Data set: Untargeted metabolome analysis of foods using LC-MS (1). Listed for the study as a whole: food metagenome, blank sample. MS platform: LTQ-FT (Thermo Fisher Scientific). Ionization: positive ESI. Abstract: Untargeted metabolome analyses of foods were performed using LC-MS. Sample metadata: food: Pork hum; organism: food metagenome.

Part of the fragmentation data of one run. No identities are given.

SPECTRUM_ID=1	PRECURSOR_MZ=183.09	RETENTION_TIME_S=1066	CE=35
- 128.991 9
- 141.915 5
- 146.836 45
- 164.916 100

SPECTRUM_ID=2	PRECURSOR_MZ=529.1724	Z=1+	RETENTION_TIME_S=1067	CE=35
- 205.020 4
- 347.115 23
- 367.255 100
- 368.231 5

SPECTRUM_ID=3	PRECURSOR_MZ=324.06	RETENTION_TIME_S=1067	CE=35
- 111.913 11
- 212.129 3
- 268.168 100

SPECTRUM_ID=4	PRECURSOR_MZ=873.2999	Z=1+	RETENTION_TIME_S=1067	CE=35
- 527.683 23
- 529.376 74
- 808.291 100

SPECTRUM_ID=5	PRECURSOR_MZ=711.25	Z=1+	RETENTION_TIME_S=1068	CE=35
- 347.956 3
- 367.259 100
- 506.146 11
- 527.614 2
- 530.950 4
- 586.614 2

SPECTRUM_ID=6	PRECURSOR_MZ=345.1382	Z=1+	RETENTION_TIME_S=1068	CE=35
- 146.835 9
- 162.927 23
- 165.016 12
- 168.934 2
- 182.932 100
- 205.112 6
- 227.008 4
- 269.169 2
- 277.332 2
- 286.110 2
- 291.281 2
- 312.318 2

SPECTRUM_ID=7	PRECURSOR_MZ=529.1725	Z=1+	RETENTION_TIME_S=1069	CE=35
- 205.020 6
- 347.190 29
- 348.330 6
- 367.331 100
- 368.354 19

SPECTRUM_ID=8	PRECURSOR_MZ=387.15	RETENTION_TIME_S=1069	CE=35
- 203.215 4
- 204.954 100
- 215.939 3
- 245.161 3
- 255.765 5
- 267.252 4
- 272.243 4
- 296.999 17
- 308.953 4
- 315.120 2
- 327.293 3
- 351.005 6
- 369.231 52

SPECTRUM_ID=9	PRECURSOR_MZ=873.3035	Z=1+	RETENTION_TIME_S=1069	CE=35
- 528.069 11
- 529.441 56
- 633.384 22
- 688.245 20
- 845.148 100
- 854.575 89

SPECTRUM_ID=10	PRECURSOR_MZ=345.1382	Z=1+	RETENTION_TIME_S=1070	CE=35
- 147.070 3
- 162.891 5
- 164.931 21
- 182.988 100
- 191.040 3
- 226.014 5
- 245.114 8
- 299.320 5
- 308.737 12
- 327.240 2

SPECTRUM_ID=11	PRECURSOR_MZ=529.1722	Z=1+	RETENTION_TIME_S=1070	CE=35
- 205.109 2
- 347.116 30
- 348.075 2
- 367.189 100
- 368.284 6

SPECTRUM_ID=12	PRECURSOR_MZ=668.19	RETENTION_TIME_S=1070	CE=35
- 324.040 100
- 427.132 3
- 520.926 2
- 522.411 5
- 534.529 3
- 549.806 8
- 564.336 3
- 632.065 11

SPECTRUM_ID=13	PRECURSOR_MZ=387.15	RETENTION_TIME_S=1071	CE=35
- 205.101 100
- 260.891 5
- 267.813 4
- 279.259 9
- 286.763 7
- 289.342 5
- 297.035 12
- 326.942 3
- 338.189 15
- 342.269 5
- 350.870 5
- 352.338 6
- 368.002 6
- 369.186 27
- 379.236 9

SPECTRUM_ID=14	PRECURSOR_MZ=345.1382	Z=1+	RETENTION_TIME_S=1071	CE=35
- 119.105 5
- 133.943 70
- 148.183 3
- 152.879 10
- 162.987 15
- 183.014 46
- 183.905 24
- 184.963 8
- 204.116 4
- 226.034 100
- 227.095 4
- 234.971 56
- 240.125 8
- 248.097 34
- 257.110 6
- 286.100 3
- 318.825 5
- 328.127 95

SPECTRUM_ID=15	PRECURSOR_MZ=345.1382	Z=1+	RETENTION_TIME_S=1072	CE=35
- 128.865 3
- 162.924 14
- 164.978 9
- 182.965 100
- 189.229 4
- 226.975 5
- 257.178 4
- 272.860 10
- 309.057 3
- 325.200 3
- 337.750 5

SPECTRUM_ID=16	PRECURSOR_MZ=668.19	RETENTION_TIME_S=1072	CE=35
- 324.016 100
- 330.108 13
- 410.980 4
- 484.803 8
- 486.214 6
- 521.190 10
- 570.108 3
- 610.361 9
- 629.614 4

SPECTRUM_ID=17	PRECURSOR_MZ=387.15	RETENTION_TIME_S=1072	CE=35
- 205.023 100
- 282.919 3
- 297.179 11
- 327.120 5
- 339.256 7
- 341.078 4
- 349.282 2
- 369.120 33
- 369.796 3

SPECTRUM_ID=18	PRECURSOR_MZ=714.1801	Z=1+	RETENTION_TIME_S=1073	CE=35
- 367.270 100
- 369.238 27
- 370.165 8
- 389.263 4
- 390.191 2
- 531.393 10
- 548.643 3
- 551.188 14
- 552.373 2
- 567.288 4
- 615.474 5
- 676.367 2
- 693.539 3
- 696.552 2

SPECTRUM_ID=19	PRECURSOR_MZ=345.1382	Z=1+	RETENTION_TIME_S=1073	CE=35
- 134.061 100
- 147.159 9
- 163.020 5
- 165.971 3
- 182.943 17
- 183.959 17
- 191.044 4
- 216.871 3
- 226.161 96
- 228.048 3
- 234.973 35
- 248.191 29
- 254.222 7
- 265.107 8
- 272.076 6
- 326.102 11
- 328.130 93
- 337.105 13

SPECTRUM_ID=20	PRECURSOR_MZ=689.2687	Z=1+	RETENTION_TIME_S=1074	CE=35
- 242.838 7
- 344.811 7
- 346.363 7
- 365.280 14
- 509.190 41
- 510.694 7
- 527.349 100
- 528.356 6
- 629.641 3
- 630.338 19
- 671.582 12

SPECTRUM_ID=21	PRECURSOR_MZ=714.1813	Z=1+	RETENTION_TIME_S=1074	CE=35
- 351.075 5
- 367.139 100
- 368.211 14
- 369.132 12
- 370.228 3
- 530.912 5
- 545.076 2
- 550.494 2
- 551.214 12
- 552.199 10
- 594.319 3

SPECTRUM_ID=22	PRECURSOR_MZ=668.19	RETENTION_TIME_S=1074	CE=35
- 324.130 100
- 367.168 5
- 488.195 4
- 505.704 5
- 554.865 2
- 615.074 3

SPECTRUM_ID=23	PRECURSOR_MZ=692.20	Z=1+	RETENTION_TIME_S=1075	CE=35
- 347.249 9
- 348.425 2
- 367.345 48
- 509.276 23
- 510.382 7
- 511.249 9
- 511.982 3
- 529.373 100
- 530.143 6
- 541.191 8

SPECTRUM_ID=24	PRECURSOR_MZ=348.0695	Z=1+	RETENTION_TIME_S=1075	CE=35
- 118.928 3
- 135.893 100
- 137.001 50
- 331.222 2
- 337.085 3
- 342.665 9

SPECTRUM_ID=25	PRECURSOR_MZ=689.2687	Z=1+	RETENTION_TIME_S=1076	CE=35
- 204.076 7
- 245.112 6
- 344.960 15
- 347.116 12
- 352.955 5
- 365.109 26
- 432.216 5
- 467.368 9
- 496.175 5
- 509.455 10
- 510.435 7
- 527.240 100
- 528.187 2
- 561.345 3
- 571.233 5
- 629.257 14
- 630.284 2
- 645.638 12
- 671.032 13
- 680.296 7

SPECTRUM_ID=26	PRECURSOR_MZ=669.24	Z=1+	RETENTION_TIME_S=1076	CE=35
- 217.266 47
- 324.898 100
- 345.117 86
- 506.768 89
- 515.094 64
- 529.286 73
- 551.544 55
- 571.275 59
- 630.391 28
- 651.226 67

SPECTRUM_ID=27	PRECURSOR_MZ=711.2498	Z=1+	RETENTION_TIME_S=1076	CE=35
- 349.913 13
- 365.229 8
- 367.182 55
- 368.201 100
- 369.987 4
- 529.544 3
- 614.162 4
- 649.825 3
- 670.213 3
- 694.013 4

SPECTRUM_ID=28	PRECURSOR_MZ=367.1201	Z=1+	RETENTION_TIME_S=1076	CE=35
- 204.981 100
- 206.063 56
- 350.135 9

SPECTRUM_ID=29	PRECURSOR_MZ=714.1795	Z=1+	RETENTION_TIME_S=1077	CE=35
- 351.177 3
- 367.272 100
- 368.235 2
- 369.204 3
- 369.985 2
- 389.380 3
- 531.206 6
- 551.318 5

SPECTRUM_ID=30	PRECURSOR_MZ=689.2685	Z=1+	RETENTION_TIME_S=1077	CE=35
- 340.933 7
- 344.841 4
- 347.209 12
- 365.283 6
- 408.047 12
- 467.521 5
- 491.058 3
- 506.884 6
- 509.174 56
- 510.225 15
- 527.313 100
- 528.267 23
- 539.506 7
- 573.337 3
- 614.523 13
- 629.297 42
- 630.264 14
- 641.703 6
- 653.168 13
- 663.212 6
- 671.123 12
- 671.850 7
- 677.415 19
